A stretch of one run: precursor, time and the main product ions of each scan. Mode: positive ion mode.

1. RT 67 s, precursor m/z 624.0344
# Product m/z | int
269.9336 | 3
287.9452 | 5
333.9446 | 3
349.9567 | 4
393.9685 | 5
413.9767 | 3
415.9726 | 4
455.9843 | 6
475.9886 | 7
477.9890 | 5
540.0038 | 12
558.0211 | 6
622.0294 | 100
624.0387 | 3

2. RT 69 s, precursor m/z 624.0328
# Product m/z | int
269.9365 | 4
292.9188 | 4
331.9534 | 4
352.9467 | 4
393.9726 | 8
413.9757 | 5
415.9728 | 7
455.9840 | 5
475.9901 | 3
477.9882 | 8
540.0040 | 13
558.0207 | 5
622.0284 | 100

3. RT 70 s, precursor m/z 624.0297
# Product m/z | int
290.9289 | 3
311.9461 | 3
331.9543 | 5
351.9572 | 4
393.9702 | 6
413.9835 | 5
455.9872 | 6
475.9909 | 7
477.9891 | 7
540.0031 | 17
541.0032 | 4
558.0154 | 5
622.0275 | 100
624.0320 | 3

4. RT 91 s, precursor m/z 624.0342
# Product m/z | int
287.9469 | 3
331.9488 | 3
351.9637 | 4
393.9706 | 7
413.9785 | 4
415.9718 | 3
455.9838 | 4
475.9897 | 7
477.9907 | 6
540.0066 | 11
558.0160 | 4
622.0297 | 100

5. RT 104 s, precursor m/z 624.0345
# Product m/z | int
269.9373 | 3
331.9524 | 5
351.9601 | 3
393.9722 | 3
455.9872 | 4
475.9947 | 4
477.9876 | 6
540.0051 | 11
558.0162 | 4
622.0281 | 100

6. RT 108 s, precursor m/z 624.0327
# Product m/z | int
269.9385 | 4
329.9519 | 3
331.9515 | 4
393.9716 | 6
413.9749 | 4
415.9653 | 4
455.9858 | 3
475.9932 | 6
477.9904 | 9
540.0060 | 11
558.0197 | 6
622.0287 | 100

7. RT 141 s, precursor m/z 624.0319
# Product m/z | int
331.9523 | 6
351.9603 | 5
393.9712 | 5
413.9772 | 7
415.9708 | 4
455.9848 | 6
475.9927 | 7
477.9886 | 10
540.0054 | 13
558.0151 | 7
622.0291 | 100

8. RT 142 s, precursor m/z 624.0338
# Product m/z | int
182.9775 | 3
308.9319 | 3
331.9525 | 9
351.9556 | 3
393.9704 | 4
413.9740 | 7
415.9714 | 6
475.9940 | 7
477.9907 | 11
540.0061 | 16
558.0142 | 4
622.0289 | 100
624.0300 | 6

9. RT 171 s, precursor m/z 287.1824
# Product m/z | int
117.0571 | 8
130.0632 | 6
152.9430 | 6
205.1213 | 9
210.1290 | 11
211.1283 | 7
229.1543 | 5
236.1453 | 8
243.1192 | 9
247.1698 | 5
254.1555 | 8
270.1573 | 8
285.1666 | 8
287.1825 | 100

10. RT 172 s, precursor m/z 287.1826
# Product m/z | int
194.0962 | 4
210.1235 | 5
229.1555 | 9
233.1158 | 8
233.1697 | 4
242.1256 | 5
271.1584 | 6
285.1357 | 6
285.1698 | 7
285.2797 | 6
287.1828 | 100

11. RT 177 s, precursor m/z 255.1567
# Product m/z | int
134.9562 | 7
153.0626 | 5
172.0948 | 8
173.0973 | 7
221.1154 | 8
253.1398 | 5
255.1550 | 100

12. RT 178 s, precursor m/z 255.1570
# Product m/z | int
128.0550 | 6
172.0942 | 20
236.1051 | 8
253.1428 | 9
255.1559 | 100

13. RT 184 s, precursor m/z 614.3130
# Product m/z | int
267.1638 | 5
355.2104 | 4
357.1011 | 4
380.1267 | 4
471.1830 | 5
474.2552 | 7
501.2244 | 4
502.2370 | 4
529.2179 | 5
556.2287 | 7
612.2946 | 5
614.3131 | 100

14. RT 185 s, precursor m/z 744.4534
# Product m/z | int
100.1127 | 8
128.0705 | 7
146.1162 | 3
168.1011 | 2
174.0924 | 3
242.1745 | 24
243.1776 | 4
281.1849 | 55
282.1881 | 7
285.2175 | 42
286.2233 | 4
301.1515 | 10
313.2127 | 70
314.2148 | 14
315.2162 | 3
319.1618 | 5
426.2963 | 54
427.2980 | 15
432.2523 | 4
744.4527 | 100

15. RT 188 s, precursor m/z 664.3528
# Product m/z | int
134.0968 | 3
158.1173 | 4
168.1014 | 15
186.1126 | 12
214.1078 | 6
214.1439 | 54
215.1469 | 8
216.1011 | 4
271.2021 | 11
293.1856 | 15
294.1881 | 3
299.1973 | 100
300.2007 | 20
366.1632 | 4
460.2815 | 39
461.2832 | 17
664.3531 | 47

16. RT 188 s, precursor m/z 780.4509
# Product m/z | int
114.1282 | 13
134.0998 | 9
360.2345 | 16
470.2708 | 12
593.2935 | 6
611.3754 | 5
621.3215 | 5
639.3310 | 30
640.3404 | 19
641.3407 | 7
653.3860 | 5
762.4589 | 5
780.4509 | 100

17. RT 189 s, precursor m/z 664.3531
# Product m/z | int
158.1177 | 4
168.1021 | 16
186.1121 | 12
214.1072 | 9
214.1441 | 44
215.1476 | 7
216.1028 | 5
271.2011 | 13
293.1866 | 9
299.1973 | 100
300.1996 | 17
366.1634 | 3
460.2804 | 48
461.2830 | 11
462.2845 | 3
664.3547 | 49

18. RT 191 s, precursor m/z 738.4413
# Product m/z | int
100.1126 | 10
179.0528 | 4
313.1721 | 4
327.2289 | 3
380.1601 | 4
381.1620 | 2
439.1980 | 2
466.2317 | 7
467.2361 | 4
495.2263 | 3
497.2793 | 4
498.2840 | 3
507.2562 | 4
551.2849 | 16
552.2853 | 6
553.3029 | 3
565.2980 | 8
579.3169 | 3
593.3289 | 3
595.3470 | 3
611.3407 | 51
612.3448 | 25
671.3401 | 20
672.3461 | 6
673.3372 | 2
735.3433 | 9
736.3438 | 4
738.4409 | 100

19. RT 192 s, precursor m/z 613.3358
# Product m/z | int
114.0911 | 4
142.0826 | 3
156.0791 | 5
167.1166 | 6
185.1608 | 3
200.0690 | 6
241.0953 | 5
244.1344 | 4
252.0604 | 5
266.0798 | 5
266.1134 | 6
267.0891 | 4
296.1086 | 5
299.1984 | 3
308.1778 | 7
326.1832 | 7
340.2600 | 14
341.2550 | 4
379.1619 | 3
380.1800 | 3
387.1742 | 5
410.2389 | 13
411.2367 | 4
453.3456 | 4
613.3347 | 100

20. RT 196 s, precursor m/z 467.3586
# Product m/z | int
100.1134 | 7
182.1088 | 5
387.2146 | 100
388.2179 | 41
389.2221 | 9
390.2264 | 5
447.1359 | 5
467.3593 | 31

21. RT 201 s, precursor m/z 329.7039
# Product m/z | int
100.1127 | 19
128.1072 | 4
132.1020 | 14
150.1200 | 19
168.1385 | 16
173.0290 | 3
186.1489 | 37
187.1521 | 3
188.0535 | 100
189.0559 | 13
190.0496 | 3
196.1337 | 37
197.1350 | 5
205.0801 | 51
206.0819 | 6
210.1488 | 11
214.1444 | 74
215.1472 | 7
299.2329 | 5
323.2328 | 6
327.2286 | 33
329.7037 | 32

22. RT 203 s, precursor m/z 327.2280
# Product m/z | int
100.1124 | 13
132.1021 | 15
150.1201 | 10
168.1385 | 18
173.0294 | 4
186.1490 | 24
188.0531 | 100
189.0560 | 7
196.1333 | 39
205.0796 | 30
206.0802 | 3
210.1491 | 10
214.1443 | 81
215.1458 | 5
299.2328 | 9
323.2320 | 5
327.2284 | 39

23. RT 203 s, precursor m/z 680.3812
# Product m/z | int
100.1127 | 8
154.0883 | 3
196.1333 | 2
199.1807 | 5
227.1764 | 2
295.0912 | 3
296.0866 | 4
324.1252 | 3
340.2599 | 2
354.1643 | 3
354.2741 | 17
380.2460 | 2
387.2071 | 2
436.2054 | 3
467.2426 | 13
467.3582 | 12
495.2411 | 3
535.2713 | 5
549.2867 | 9
550.2910 | 7
551.3061 | 3
567.2960 | 23
568.2997 | 10
569.3008 | 5
595.2883 | 3
596.2850 | 2
597.3127 | 2
680.3815 | 100

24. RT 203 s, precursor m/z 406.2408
# Product m/z | int
125.0566 | 7
135.1160 | 7
142.0714 | 4
152.0501 | 3
155.0705 | 7
167.0658 | 3
175.1013 | 4
182.0653 | 5
306.2170 | 6
330.2004 | 6
340.1738 | 5
344.1490 | 4
344.6607 | 3
350.2142 | 23
358.1806 | 8
362.2533 | 4
372.2017 | 4
390.2107 | 17
390.2654 | 4
404.2093 | 9
406.2411 | 100

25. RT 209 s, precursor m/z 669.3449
# Product m/z | int
100.1121 | 28
185.1643 | 14
210.1489 | 13
213.1606 | 17
228.1570 | 6
340.2590 | 100
341.2591 | 17
387.2046 | 4
453.3431 | 51
454.3475 | 12
468.3456 | 17
469.3524 | 6
549.2875 | 4
625.3251 | 4
669.3464 | 20

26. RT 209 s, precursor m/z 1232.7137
# Product m/z | int
555.2584 | 4
627.3505 | 100
627.4443 | 4
628.3536 | 37
629.3583 | 13
630.3645 | 4

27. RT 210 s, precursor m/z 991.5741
# Product m/z | int
424.2583 | 6
627.3530 | 100
628.3529 | 63
629.3626 | 13

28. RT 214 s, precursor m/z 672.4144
# Product m/z | int
100.1112 | 15
100.1315 | 4
210.1484 | 33
213.1637 | 6
214.1423 | 12
215.1430 | 7
224.1662 | 7
228.1598 | 41
229.1622 | 7
248.1354 | 4
309.2214 | 6
313.2509 | 18
314.2519 | 4
340.2598 | 23
341.2438 | 41
342.2410 | 11
355.2514 | 6
453.3421 | 9
455.3504 | 5
468.3422 | 100
469.3451 | 19
470.3518 | 5
669.3444 | 4
672.4131 | 14

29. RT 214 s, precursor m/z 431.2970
# Product m/z | int
293.1892 | 5
331.1649 | 7
387.2370 | 5
429.2792 | 31
431.2962 | 100

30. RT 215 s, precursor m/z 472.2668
# Product m/z | int
117.0903 | 5
161.1160 | 8
217.1388 | 10
291.2152 | 6
318.1638 | 7
374.1915 | 47
375.1968 | 7
376.0854 | 7
376.2177 | 4
453.3445 | 11
454.3404 | 6
470.3683 | 9
472.2672 | 100

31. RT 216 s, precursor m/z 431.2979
# Product m/z | int
133.0643 | 4
407.1831 | 2
429.2788 | 13
431.2977 | 100

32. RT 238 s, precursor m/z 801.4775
# Product m/z | int
147.1194 | 8
167.0863 | 5
168.1380 | 42
169.1465 | 5
179.0881 | 5
183.1359 | 16
196.1327 | 54
197.1362 | 13
204.1052 | 5
223.1689 | 7
333.1591 | 5
334.1441 | 14
365.1893 | 7
487.2021 | 7
539.3163 | 9
540.3334 | 6
560.3123 | 100
561.3128 | 70
562.3201 | 14
563.3156 | 6
753.4373 | 8
801.4673 | 7

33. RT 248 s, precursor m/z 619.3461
# Product m/z | int
134.0981 | 24
186.9655 | 16
225.1566 | 23
248.9169 | 21
255.1729 | 27
267.9418 | 22
269.9324 | 29
287.9459 | 30
289.9474 | 36
290.9289 | 30
292.9177 | 25
311.9511 | 24
331.9493 | 31
333.9488 | 27
351.9582 | 26
371.9628 | 30
393.9635 | 54
398.9670 | 36
411.9808 | 28
413.9755 | 30
415.9701 | 27
455.9838 | 46
475.9915 | 60
477.0013 | 16
477.9883 | 72
494.0130 | 19
540.0040 | 100
558.0174 | 78

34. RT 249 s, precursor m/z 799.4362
# Product m/z | int
167.1271 | 1
168.1344 | 1
408.7120 | 1
468.2279 | 1
513.3048 | 1
556.3140 | 1
560.3163 | 1
637.3374 | 1
661.3668 | 1
670.3989 | 1
693.3535 | 1
771.4464 | 2
772.4404 | 1
799.4349 | 100

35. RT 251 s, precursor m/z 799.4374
# Product m/z | int
140.0690 | 1
408.2039 | 3
408.7057 | 1
771.4391 | 1
772.4407 | 1
796.4211 | 1
796.9283 | 1
799.4377 | 100

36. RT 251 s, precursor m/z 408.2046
# Product m/z | int
134.0978 | 3
146.0941 | 6
216.1022 | 4
244.1316 | 5
251.0968 | 6
253.1136 | 5
282.1330 | 8
292.0876 | 4
298.1597 | 4
310.6654 | 4
337.6633 | 4
351.1619 | 4
351.6616 | 6
355.1628 | 3
356.1305 | 5
408.2036 | 100

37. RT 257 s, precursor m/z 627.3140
# Product m/z | int
181.0948 | 41
182.0973 | 7
226.0842 | 6
244.1348 | 10
267.0871 | 6
267.1207 | 5
340.1634 | 8
380.1617 | 4
396.2259 | 11
397.2312 | 4
424.2232 | 12
624.0363 | 5
625.3438 | 5
627.3152 | 100

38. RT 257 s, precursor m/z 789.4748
# Product m/z | int
237.1368 | 2
291.1566 | 3
323.1819 | 4
408.2072 | 4
409.2187 | 2
505.2419 | 6
505.3013 | 3
537.3375 | 39
538.3414 | 17
539.3387 | 3
575.3239 | 2
757.4440 | 3
789.4747 | 100

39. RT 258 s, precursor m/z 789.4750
# Product m/z | int
111.0812 | 3
196.1316 | 2
253.1053 | 2
323.1827 | 5
324.1803 | 2
408.1996 | 4
473.2156 | 3
505.2333 | 2
505.3150 | 3
506.2391 | 3
507.3267 | 2
519.3331 | 2
531.3663 | 2
537.3397 | 39
538.3416 | 16
539.3506 | 2
575.3148 | 5
576.3220 | 3
577.3187 | 2
757.4454 | 4
771.4620 | 2
789.4748 | 100

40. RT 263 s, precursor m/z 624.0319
# Product m/z | int
114.0897 | 3
142.0849 | 12
255.1689 | 18
256.1736 | 4
477.9908 | 4
540.0043 | 8
558.0172 | 4
622.0287 | 100
624.0319 | 4

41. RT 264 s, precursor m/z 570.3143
# Product m/z | int
274.1451 | 7
291.2180 | 6
344.2003 | 10
345.1950 | 6
434.2245 | 6
454.2331 | 5
567.2562 | 6
570.3168 | 100

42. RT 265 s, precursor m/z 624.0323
# Product m/z | int
114.0917 | 6
142.0853 | 5
255.1694 | 10
256.1698 | 7
269.9303 | 3
331.9556 | 6
393.9695 | 16
413.9788 | 8
415.9723 | 4
416.2535 | 5
475.9968 | 7
477.9880 | 5
540.0074 | 10
558.0141 | 5
622.0286 | 100
624.0300 | 4

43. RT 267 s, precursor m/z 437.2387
# Product m/z | int
105.0746 | 4
107.0851 | 3
113.0424 | 4
115.0336 | 5
131.0880 | 5
134.0996 | 3
145.1017 | 4
148.1115 | 5
156.1175 | 5
157.1027 | 3
159.1145 | 5
176.1433 | 3
188.1444 | 3
202.0458 | 4
202.1639 | 5
272.1140 | 4
289.2219 | 4
437.2386 | 100

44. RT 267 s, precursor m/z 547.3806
# Product m/z | int
149.0820 | 6
150.0923 | 6
164.1070 | 100
165.1089 | 31
190.0834 | 5
260.1239 | 10
274.1424 | 26
401.2070 | 8
404.2398 | 29
418.2306 | 8
432.2367 | 85
433.2403 | 24
531.3044 | 35
532.3112 | 8
547.3819 | 70

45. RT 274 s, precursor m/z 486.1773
# Product m/z | int
254.0913 | 9
256.0921 | 4
484.3774 | 3
486.1756 | 100

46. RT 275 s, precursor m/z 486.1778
# Product m/z | int
254.0924 | 9
255.0929 | 3
256.0850 | 4
484.1743 | 2
484.3770 | 3
486.1788 | 100

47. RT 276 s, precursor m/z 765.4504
# Product m/z | int
123.0807 | 3
223.1733 | 3
257.1075 | 4
391.2162 | 2
486.1895 | 3
488.1955 | 2
765.4509 | 100

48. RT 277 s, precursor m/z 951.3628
# Product m/z | int
254.0916 | 9
255.0929 | 3
256.0907 | 9
486.1776 | 100
487.1818 | 25
488.1733 | 66
489.1779 | 14
490.1697 | 10
490.2660 | 3
491.1711 | 4

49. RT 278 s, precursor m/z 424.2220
# Product m/z | int
338.6722 | 3
388.2498 | 3
424.2210 | 100

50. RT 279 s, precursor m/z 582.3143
# Product m/z | int
117.0894 | 5
122.0586 | 3
161.0592 | 4
178.0913 | 3
199.1161 | 5
222.1240 | 8
223.1325 | 7
235.1257 | 4
269.1003 | 4
274.1439 | 8
290.1456 | 5
323.2292 | 5
344.1956 | 19
345.1966 | 6
417.2349 | 4
426.2343 | 6
446.2244 | 6
447.2411 | 3
454.2289 | 5
455.2447 | 8
470.2272 | 4
582.3149 | 100

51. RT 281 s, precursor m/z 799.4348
# Product m/z | int
196.1355 | 7
274.1303 | 7
513.2946 | 3
596.3558 | 6
799.4355 | 100

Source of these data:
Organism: Cyanobacteria
Acquired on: maXis
Title: Cyanobacteria Plate 32 33 34
